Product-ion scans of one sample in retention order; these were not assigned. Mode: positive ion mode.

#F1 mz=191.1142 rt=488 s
84.9572 57
86.9816 24
100.9650 25
128.9432 100
129.0004 41
148.1118 74
149.0817 41
150.9576 29
172.9535 77
191.1166 76

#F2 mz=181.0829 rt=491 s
84.9602 100
113.0965 6
116.9284 11
116.9732 18
118.9466 7
119.0074 10
121.0084 11
134.9411 7
145.0035 8
150.9565 7

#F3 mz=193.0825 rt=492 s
56.9634 18
82.9599 26
84.9602 100
87.0203 19
131.0096 29
144.9251 20
154.9623 15
174.9713 16
175.0966 21
193.0828 15

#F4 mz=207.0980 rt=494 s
56.9647 29
61.0415 29
82.0187 33
84.9594 100
128.9817 29
136.9354 80
144.9265 30
174.9642 53
189.1496 32
207.1001 63

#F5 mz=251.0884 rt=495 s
193.0824 7
202.9883 5
213.0428 4
214.8945 16
218.9733 11
219.0147 5
225.9126 12
232.9299 4
234.1444 6
251.0875 100

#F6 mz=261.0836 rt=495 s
74.9294 72
84.9633 40
106.9618 82
124.9876 68
146.9616 55
183.0658 100
190.1076 46
202.9057 68
242.9150 60
261.0811 71

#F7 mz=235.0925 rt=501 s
58.9596 52
125.0295 58
136.9282 41
159.0252 45
170.9355 100
181.0960 54
188.9416 58
203.0187 44
203.9034 45
216.9385 90

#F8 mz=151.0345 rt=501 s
71.0470 13
84.9594 20
86.9564 44
88.9990 35
103.0132 100
118.9174 15
119.0096 23
122.9518 17
126.0405 20
133.0238 67

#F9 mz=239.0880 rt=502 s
84.9625 39
91.0549 83
160.9355 44
162.9285 33
174.9567 99
192.8574 42
195.0643 100
206.9455 57
207.0986 33
220.9300 37

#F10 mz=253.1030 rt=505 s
84.9590 89
111.0074 39
143.0347 40
165.0894 45
189.0387 58
190.9218 67
206.9367 79
216.9403 100
221.0653 38
253.1009 86

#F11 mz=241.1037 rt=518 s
152.9168 10
159.0631 10
164.9416 12
180.9604 7
190.9406 14
195.0830 7
202.9052 14
205.1597 7
208.9136 10
241.1039 100

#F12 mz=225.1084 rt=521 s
84.9591 75
91.0385 18
101.0157 22
160.9236 20
175.0129 46
178.9982 32
182.9178 31
183.0885 33
189.0133 59
225.1097 100

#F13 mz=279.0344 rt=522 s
101.0584 13
128.9585 11
143.9974 12
145.0101 19
149.0219 100
173.0050 15
188.9625 11
193.0475 24
233.0286 21
235.0075 30

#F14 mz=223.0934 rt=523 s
56.9631 49
84.9575 57
84.9948 39
118.9184 40
144.9751 48
172.9354 100
175.0498 43
190.9058 55
210.8525 52
223.0927 85

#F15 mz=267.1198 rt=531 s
103.0733 3
234.9233 3
234.9592 6
235.0486 5
235.9142 2
248.9280 5
248.9641 9
248.9992 2
249.0230 3
267.1189 100

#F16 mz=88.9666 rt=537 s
56.9421 52
57.0682 46
60.9492 46
60.9726 56
60.9844 100
70.9793 42
77.0191 13
80.0037 32
86.9522 36

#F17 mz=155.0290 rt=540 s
90.9785 6
95.0070 5
122.9281 15
123.0021 100
127.0357 6
136.9296 7
155.0280 43

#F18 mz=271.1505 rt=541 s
84.9595 16
139.0708 12
192.9618 13
193.0547 10
206.9190 9
207.0671 10
224.9069 10
225.0830 12
243.0918 10
271.1491 100

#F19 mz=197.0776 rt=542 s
74.9289 100
83.0083 51
84.9594 79
88.9485 72
103.0116 79
146.9353 46
147.0392 99
152.8661 55
178.9075 63
179.0563 86

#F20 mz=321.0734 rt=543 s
118.0889 56
127.0006 100
169.0204 57
250.8697 83
276.9908 56
277.0108 100
298.7191 80
303.0089 96
303.1192 56
303.1604 56

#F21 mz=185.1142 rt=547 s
74.9283 21
84.9595 15
88.9524 34
106.9657 10
122.9666 12
133.0235 33
136.9827 98
137.0371 5
185.1134 100

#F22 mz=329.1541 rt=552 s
80.0232 40
123.0425 42
221.0311 59
251.0944 34
263.8878 33
266.9213 39
276.8827 47
278.9406 34
292.9144 40
329.1548 100

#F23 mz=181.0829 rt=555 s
84.9589 100
93.0132 28
102.9940 12
116.9833 15
121.0059 29
121.1022 11
126.9625 11
136.9094 20
150.9436 17
150.9953 17

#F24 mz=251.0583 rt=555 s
56.9651 38
81.0692 18
84.9595 100
91.0527 22
131.0838 43
136.9266 19
186.9887 19
187.0435 37
192.9363 16
230.9533 26

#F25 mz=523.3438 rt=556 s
70.0630 2
81.0342 3
195.0719 2
219.1313 2
312.1735 2
413.7729 1
449.8000 1
491.3181 27
505.1624 2
523.3433 100

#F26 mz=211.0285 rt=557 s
87.0088 6
149.0185 2
178.9123 9
178.9348 6
178.9578 9
178.9857 35
193.0434 24
193.0822 9
211.0323 100

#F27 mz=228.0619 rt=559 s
55.0541 51
115.9647 83
150.9059 69
167.9134 24
176.9006 44
182.0419 100
193.1158 34
198.8819 76
210.0050 44
210.2223 88

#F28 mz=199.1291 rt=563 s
73.0261 23
106.9743 12
120.9529 25
134.9417 13
138.9625 16
150.9958 15
166.9530 21
168.9933 16
180.9694 24
199.1282 100

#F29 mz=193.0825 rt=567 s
84.9589 100
88.9876 35
98.9838 41
116.9787 25
119.0841 21
132.9255 37
132.9854 27
156.9566 29
160.9920 42
175.0541 21

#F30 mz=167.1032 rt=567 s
84.9603 30
88.9529 100
103.0030 24
104.9476 23
109.0118 32
109.0601 16
120.9553 15
130.9500 27
159.0169 24
167.1015 75

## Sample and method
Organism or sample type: Mus musculus
Mass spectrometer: 6545 Q-TOF LC/MS
Sample: material: bronchoalveolar lavage fluid; latitude and longitude as deposited: 40.00 N, 83.02 W; extract: chloroform-methanol-water (1:3:1); health: ARDS model; treatment: sham (no EV treatment)
Title: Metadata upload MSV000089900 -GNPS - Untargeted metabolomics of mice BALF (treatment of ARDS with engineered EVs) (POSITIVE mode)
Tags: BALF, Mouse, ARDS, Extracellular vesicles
